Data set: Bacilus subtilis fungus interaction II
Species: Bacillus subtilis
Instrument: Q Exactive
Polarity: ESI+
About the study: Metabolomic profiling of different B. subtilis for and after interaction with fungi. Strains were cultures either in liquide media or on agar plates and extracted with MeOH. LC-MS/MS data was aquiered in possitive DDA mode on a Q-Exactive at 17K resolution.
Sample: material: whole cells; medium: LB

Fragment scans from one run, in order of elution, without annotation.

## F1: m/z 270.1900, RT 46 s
peak_mz	height
270.193	1000
211.144	913
183.149	261
253.166	156
98.060	53
210.160	38
182.165	34
86.097	32

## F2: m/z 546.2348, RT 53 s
peak_mz	height
203.103	1000
245.077	156
215.139	120
227.066	100
216.143	79
230.113	63
199.072	60
217.081	50
119.082	47
144.066	47

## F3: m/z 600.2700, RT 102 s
peak_mz	height
536.270	1000
600.266	824
379.159	308
423.185	273
492.242	224
308.158	96
335.133	54
129.102	54
282.142	48
197.090	46

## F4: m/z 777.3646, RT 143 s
peak_mz	height
777.375	1000
575.318	378
462.233	320
365.180	127
664.293	105
203.103	96
319.174	90
349.149	74
428.215	72
348.154	71

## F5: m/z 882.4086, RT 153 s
peak_mz	height
882.409	1000
603.325	134
369.187	134
212.104	55
86.096	53
256.067	53
523.261	52
229.155	46
745.403	45
296.958	41

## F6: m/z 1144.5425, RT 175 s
peak_mz	height
1144.544	1000
369.189	264
523.262	151
484.214	104
865.461	72
655.325	62
159.051	61
359.206	56
603.335	41
526.554	36

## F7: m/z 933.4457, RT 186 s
peak_mz	height
933.447	1000
427.194	150
273.118	109
655.323	72
365.192	37
501.248	36
296.099	29
671.319	28
381.188	28
683.314	25

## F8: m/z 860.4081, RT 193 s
peak_mz	height
229.155	1000
209.093	277
483.211	193
457.193	186
264.135	131
292.129	130
439.183	128
360.197	107
227.104	105
199.108	94

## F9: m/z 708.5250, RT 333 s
peak_mz	height
495.267	1000
551.329	533
439.204	489
607.392	477
663.455	364
383.142	293
341.270	259
167.980	228
401.208	146
327.078	110

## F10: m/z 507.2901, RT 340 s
peak_mz	height
507.286	1000
197.081	478
447.271	373
179.070	311
239.092	139
161.060	120
151.076	116
395.170	41
91.931	39
135.080	37

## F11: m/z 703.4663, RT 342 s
peak_mz	height
703.476	1000
195.003	764
335.221	151
509.458	87
391.247	51
95.086	39
277.155	33
81.070	30
531.446	26
560.068	25

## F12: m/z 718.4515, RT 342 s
peak_mz	height
718.452	1000
195.003	540
546.305	186
658.429	163
486.283	150
270.150	41
434.179	38
598.405	36
410.079	31
527.660	30

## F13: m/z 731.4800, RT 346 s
peak_mz	height
195.003	1000
731.476	680
671.456	145
495.462	34
248.777	33

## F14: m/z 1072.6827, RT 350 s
peak_mz	height
1072.683	1000
391.269	235
320.231	103
481.264	80
756.518	73
291.812	63
421.828	60
158.811	56
91.926	56
306.181	55

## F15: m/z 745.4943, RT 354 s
peak_mz	height
195.003	1000
745.491	812
685.475	252
551.504	100
277.155	93
176.993	38
663.497	31

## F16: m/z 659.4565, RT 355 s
peak_mz	height
659.453	1000
599.440	375
269.150	237
223.145	135
353.208	105
577.458	77
465.332	73
487.317	72
381.274	71
333.141	62

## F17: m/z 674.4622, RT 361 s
peak_mz	height
674.461	1000
294.134	329
335.220	328
391.282	259
421.257	173
293.172	152
477.320	104
312.144	88
250.144	86
208.134	63

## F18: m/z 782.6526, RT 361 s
peak_mz	height
253.071	1000
181.049	462
209.081	250
163.076	223
271.082	203
235.060	124
207.066	97
153.055	48
383.207	41
181.088	34

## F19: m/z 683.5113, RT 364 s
peak_mz	height
519.367	1000
308.149	847
262.144	150
407.239	84
244.133	59
216.137	58
280.153	53
234.149	48
560.597	48
346.257	43

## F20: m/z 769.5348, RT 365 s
peak_mz	height
769.537	1000
317.222	403
421.257	372
477.314	211
430.294	120
486.353	108
198.974	97
389.206	88
343.202	78
536.439	58

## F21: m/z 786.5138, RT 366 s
peak_mz	height
786.514	1000
346.166	187
300.159	146
726.487	132
318.170	131
282.149	124
254.154	123
364.177	81
272.165	80
554.348	62

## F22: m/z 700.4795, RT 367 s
peak_mz	height
700.477	1000
320.149	212
256.133	124
640.457	110
528.329	93
274.143	70
302.139	65
246.150	57
120.966	56
164.008	54

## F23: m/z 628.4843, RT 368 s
peak_mz	height
225.076	1000
322.165	616
207.065	231
281.139	212
304.155	163
179.070	132
276.158	79
299.148	62
189.054	52
434.293	52

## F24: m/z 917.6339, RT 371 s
peak_mz	height
917.634	1000
857.609	281
351.109	225
287.091	224
259.096	131
269.082	103
305.103	91
745.490	85
337.394	71
213.091	67

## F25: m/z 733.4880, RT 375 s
peak_mz	height
733.488	1000
673.466	323
195.003	135
561.338	135
279.088	44
260.962	39
392.857	37
271.052	35
406.819	34
141.922	34

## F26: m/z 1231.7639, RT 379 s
peak_mz	height
219.174	1000
1157.690	668
1231.753	243
203.143	120
1129.696	111
1118.634	104
1117.598	82
413.230	58
103.992	48
205.872	48

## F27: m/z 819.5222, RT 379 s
peak_mz	height
819.520	1000
259.096	445
287.091	344
323.112	310
305.103	275
213.092	262
231.102	227
759.502	199
277.106	197
241.085	173

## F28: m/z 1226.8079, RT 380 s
peak_mz	height
259.169	1000
203.107	195
219.175	116
219.102	105
163.039	51
163.112	35
188.084	34

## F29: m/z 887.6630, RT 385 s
peak_mz	height
887.673	1000
775.533	159
645.347	125
663.405	81
551.283	18
85.029	18
405.137	17
743.220	17
426.956	17
329.833	16

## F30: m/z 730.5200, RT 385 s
peak_mz	height
730.524	1000
618.397	144
477.317	110
294.134	93
312.145	26
506.273	22
195.004	22
391.287	20
171.065	20
611.759	18

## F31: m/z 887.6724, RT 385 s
peak_mz	height
645.341	1000
775.528	719
663.406	185
85.029	130
405.136	104
533.268	102
429.307	94
82.901	83
303.827	82
358.807	77

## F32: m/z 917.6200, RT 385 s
peak_mz	height
917.628	1000
259.096	145
287.091	120
305.102	116
333.097	107
313.311	81
359.356	74
351.111	65
303.993	59
114.956	55

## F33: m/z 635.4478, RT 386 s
peak_mz	height
635.447	1000
226.952	140
523.319	136
90.977	45
293.774	38
611.595	37
478.265	35
424.241	33
326.691	32
425.432	32

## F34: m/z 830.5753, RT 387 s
peak_mz	height
830.576	1000
770.556	148
288.159	140
334.165	139
242.154	123
270.149	113
306.169	101
260.165	82
598.407	80
316.155	70

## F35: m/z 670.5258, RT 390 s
peak_mz	height
253.071	1000
181.050	472
309.133	403
209.081	181
235.060	164
163.076	98
253.047	81
207.065	77
327.144	70
300.350	50

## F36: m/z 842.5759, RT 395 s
peak_mz	height
842.576	1000
346.164	250
300.160	216
282.148	187
254.154	178
318.170	127
782.555	126
364.175	125
272.164	104
670.429	82

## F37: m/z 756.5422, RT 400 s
peak_mz	height
756.540	1000
320.150	210
256.133	132
584.393	91
472.267	88
274.144	88
696.518	83
228.139	80
302.139	75
246.149	71

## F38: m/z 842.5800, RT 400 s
peak_mz	height
842.577	1000
300.160	460
346.166	320
282.149	225
364.175	121
782.548	95
328.156	70
272.164	69
254.155	64
429.059	64

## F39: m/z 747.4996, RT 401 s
peak_mz	height
251.092	1000
747.500	964
205.086	304
233.081	252
269.102	174
687.482	102
161.096	61
223.096	58
187.076	53
189.091	48

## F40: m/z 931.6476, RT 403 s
peak_mz	height
931.647	1000
259.096	607
323.112	453
305.102	372
277.106	313
287.091	267
241.086	265
231.101	254
213.091	243
871.626	204

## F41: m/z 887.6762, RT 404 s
peak_mz	height
887.680	1000
775.538	142
645.335	131
663.406	56
533.273	49
85.029	22
430.817	20
644.768	18
882.783	18
355.213	17

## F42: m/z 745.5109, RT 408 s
peak_mz	height
195.003	1000
745.519	508
551.505	123
633.403	39
176.993	31

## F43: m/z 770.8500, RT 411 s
peak_mz	height
226.952	1000
158.964	505
90.977	286
362.928	134
430.916	49

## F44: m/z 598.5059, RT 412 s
peak_mz	height
181.050	1000
199.060	518
109.065	288
593.264	44
113.038	37

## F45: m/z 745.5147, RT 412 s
peak_mz	height
195.003	1000
745.522	809
551.502	107
235.134	84
309.132	73
263.128	35

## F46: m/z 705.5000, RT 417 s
peak_mz	height
705.497	1000
327.078	470
579.359	305
453.218	280
85.101	50
113.044	45
595.695	43
687.008	41
308.124	41
205.234	37

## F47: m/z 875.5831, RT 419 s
peak_mz	height
875.583	1000
259.097	444
305.102	358
323.112	302
277.108	184
231.102	150
213.091	134
815.565	85
287.094	75
198.975	60

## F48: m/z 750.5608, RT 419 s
peak_mz	height
705.502	1000
327.078	431
579.359	328
453.219	238
705.626	44
236.002	31

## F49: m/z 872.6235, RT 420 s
peak_mz	height
872.624	1000
812.603	212
700.482	184
588.348	132
316.154	130
270.150	130
362.160	64
288.159	58
272.165	57
274.144	46

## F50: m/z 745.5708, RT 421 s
peak_mz	height
195.003	1000
633.434	291
521.311	137
551.508	124
409.184	50
95.086	46
176.993	34

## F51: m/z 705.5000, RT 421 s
peak_mz	height
705.496	1000
327.078	816
579.362	570
453.225	349
85.101	116
499.131	66
195.003	63
450.274	62
307.879	53
97.035	49

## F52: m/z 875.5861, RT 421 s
peak_mz	height
875.586	1000
259.097	563
305.101	485
323.113	445
231.102	256
241.086	250
287.091	207
277.107	196
815.563	178
213.091	167

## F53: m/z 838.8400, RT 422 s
peak_mz	height
226.952	1000
158.964	436
90.977	268
362.926	266
430.912	153
294.937	42

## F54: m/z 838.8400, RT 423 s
peak_mz	height
226.952	1000
158.964	367
362.927	223
90.977	216
430.914	181
294.938	33

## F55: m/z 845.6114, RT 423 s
peak_mz	height
845.613	1000
673.466	128
207.101	118
235.096	118
733.487	112
785.593	107
297.097	101
279.086	83
561.339	33
449.216	29

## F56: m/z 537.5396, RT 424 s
peak_mz	height
282.279	1000
281.295	256
299.306	145
537.541	35

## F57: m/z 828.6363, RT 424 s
peak_mz	height
828.631	1000
391.283	773
575.428	124
485.509	78
238.165	74
494.749	74
526.102	71
279.154	70
681.876	59
196.996	55

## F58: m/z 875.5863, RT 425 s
peak_mz	height
875.585	1000
323.113	398
259.097	350
277.106	321
287.091	301
305.102	291
231.101	256
213.091	240
241.087	240
261.110	121

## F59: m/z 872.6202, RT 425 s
peak_mz	height
872.622	1000
812.598	177
362.161	132
288.158	70
316.153	62
700.479	53
290.174	38
380.170	37
653.329	36
244.168	32

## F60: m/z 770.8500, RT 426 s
peak_mz	height
226.952	1000
158.964	486
90.977	315
362.926	242
430.915	134
729.492	75
294.938	35

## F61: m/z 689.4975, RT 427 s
peak_mz	height
689.497	1000
577.372	231
465.247	110
353.121	18
195.004	16
669.104	12

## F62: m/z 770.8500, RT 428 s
peak_mz	height
226.952	1000
158.964	543
90.977	323
362.927	190
729.490	77
430.912	75
294.939	69

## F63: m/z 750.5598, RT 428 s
peak_mz	height
705.502	1000
327.078	374
579.359	322
453.221	183
85.101	40

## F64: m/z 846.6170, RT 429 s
peak_mz	height
846.622	1000
233.081	123
786.583	118
297.096	115
279.085	112
207.101	61
674.462	54
189.090	52
235.098	42
261.076	38

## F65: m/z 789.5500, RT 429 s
peak_mz	height
789.550	1000
235.097	185
297.097	114
677.422	106
729.525	98
617.403	97
279.086	84
207.102	79
233.081	51
189.091	46

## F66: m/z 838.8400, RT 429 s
peak_mz	height
226.952	1000
158.964	407
362.927	282
90.977	206
430.915	165

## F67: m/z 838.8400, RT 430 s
peak_mz	height
226.952	1000
158.964	408
362.927	295
90.977	276
430.914	178
294.939	61

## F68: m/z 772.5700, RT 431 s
peak_mz	height
772.572	1000
335.218	530
391.283	218
519.368	80
226.952	59
414.929	58
102.059	53
169.947	51
559.393	49
90.977	48

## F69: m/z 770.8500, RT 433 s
peak_mz	height
226.952	1000
158.964	520
90.977	367
362.927	193
430.916	112
729.491	85
294.939	35

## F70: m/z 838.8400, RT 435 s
peak_mz	height
226.952	1000
158.964	371
362.927	256
90.977	253
430.913	181

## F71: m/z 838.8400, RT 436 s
peak_mz	height
226.952	1000
158.964	503
90.977	295
362.927	295
430.914	208
294.940	64
226.974	36

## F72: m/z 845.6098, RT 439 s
peak_mz	height
845.612	1000
279.086	240
297.097	212
785.591	147
233.080	145
261.076	103
189.091	77
673.466	75
207.102	74
217.087	68

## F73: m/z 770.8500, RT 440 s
peak_mz	height
226.952	1000
158.964	488
90.977	383
362.926	203
430.914	96
729.491	90
294.938	84

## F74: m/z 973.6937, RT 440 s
peak_mz	height
973.700	1000
351.109	191
287.091	164
305.104	92
913.677	87
801.551	66
315.087	63
216.835	52
140.182	52
333.096	51

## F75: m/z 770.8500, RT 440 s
peak_mz	height
226.952	1000
158.964	402
90.977	330
362.927	175
729.496	112
430.914	105
294.939	34

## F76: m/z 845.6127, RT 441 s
peak_mz	height
845.612	1000
279.086	378
233.080	256
297.096	220
261.076	190
207.102	113
251.092	111
785.593	105
205.087	104
673.467	96

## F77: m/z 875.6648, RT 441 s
peak_mz	height
875.660	1000
198.974	237
763.526	231
739.456	83
164.046	68
263.176	55

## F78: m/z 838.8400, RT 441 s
peak_mz	height
226.952	1000
158.964	398
90.977	264
362.927	257
430.914	180
294.940	60

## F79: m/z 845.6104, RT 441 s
peak_mz	height
845.613	1000
279.086	393
297.097	320
233.081	283
261.076	197
251.090	165
189.091	136
207.102	119
205.087	116
785.591	110

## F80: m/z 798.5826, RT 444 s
peak_mz	height
798.586	1000
686.460	144
574.336	118
462.208	34
233.053	29
475.315	28
767.069	28
134.997	28

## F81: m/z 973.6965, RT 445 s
peak_mz	height
973.693	1000
333.097	257
287.092	233
351.108	204
259.097	191
305.102	167
269.080	94
261.112	92
913.670	81
315.086	73

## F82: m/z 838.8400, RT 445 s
peak_mz	height
226.952	1000
158.964	524
362.927	275
90.977	266
430.916	179
294.938	59

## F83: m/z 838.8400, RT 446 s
peak_mz	height
226.952	1000
158.964	521
90.977	273
362.927	227
430.914	211
91.932	31

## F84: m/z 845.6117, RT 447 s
peak_mz	height
845.612	1000
279.086	266
297.097	259
233.081	155
261.076	131
251.092	122
205.087	87
189.091	68
785.590	58
207.103	24

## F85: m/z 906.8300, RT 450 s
peak_mz	height
226.952	1000
158.964	358
90.977	262
362.927	205
430.911	198

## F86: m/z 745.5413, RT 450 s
peak_mz	height
195.003	1000
633.436	150
551.502	113
521.309	71
95.086	34
409.183	33
573.485	33

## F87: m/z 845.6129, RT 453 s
peak_mz	height
845.612	1000
279.086	698
297.096	682
251.091	362
233.082	335
261.077	245
205.087	204
187.075	168
785.591	66
673.469	65

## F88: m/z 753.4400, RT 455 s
peak_mz	height
198.974	1000
685.436	371
753.450	246
483.291	173
511.326	50
299.259	35
216.985	33

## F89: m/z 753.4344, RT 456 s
peak_mz	height
198.974	1000
685.437	534
483.293	189
511.323	103
85.029	44
299.259	40
216.985	36
127.039	33
109.028	33

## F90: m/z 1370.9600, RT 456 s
peak_mz	height
495.267	1000
439.203	579
663.456	540
607.388	371
551.329	302
383.141	249
708.520	67
882.317	61
1022.867	60
564.969	57

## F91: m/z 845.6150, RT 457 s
peak_mz	height
845.613	1000
279.087	705
297.096	242
207.102	122
205.085	91
189.091	91
233.081	89
251.091	85
593.164	63
217.086	62

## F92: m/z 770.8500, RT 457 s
peak_mz	height
226.952	1000
158.964	555
90.977	395
362.927	272
430.913	102
294.939	65

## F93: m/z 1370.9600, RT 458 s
peak_mz	height
663.455	1000
495.267	923
607.392	577
439.204	479
551.329	402
383.141	190
708.506	66
327.079	36
495.195	32

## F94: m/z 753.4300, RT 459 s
peak_mz	height
198.975	1000
685.437	985
483.293	84
176.993	55
216.985	53
299.258	45

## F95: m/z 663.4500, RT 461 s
peak_mz	height
495.266	1000
551.329	589
439.204	562
383.141	389
607.392	332
327.078	254
663.455	63

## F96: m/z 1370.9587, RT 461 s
peak_mz	height
495.266	1000
663.455	970
607.392	709
551.329	640
439.204	450
383.142	156
708.506	69
327.079	63

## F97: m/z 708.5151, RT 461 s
peak_mz	height
495.266	1000
607.392	536
439.204	530
551.329	526
663.455	362
383.141	268
167.980	115
327.078	103
401.207	67
124.938	46

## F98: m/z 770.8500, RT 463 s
peak_mz	height
226.952	1000
158.964	385
90.977	226
362.926	159
430.914	56
294.935	39
628.788	34
755.119	30
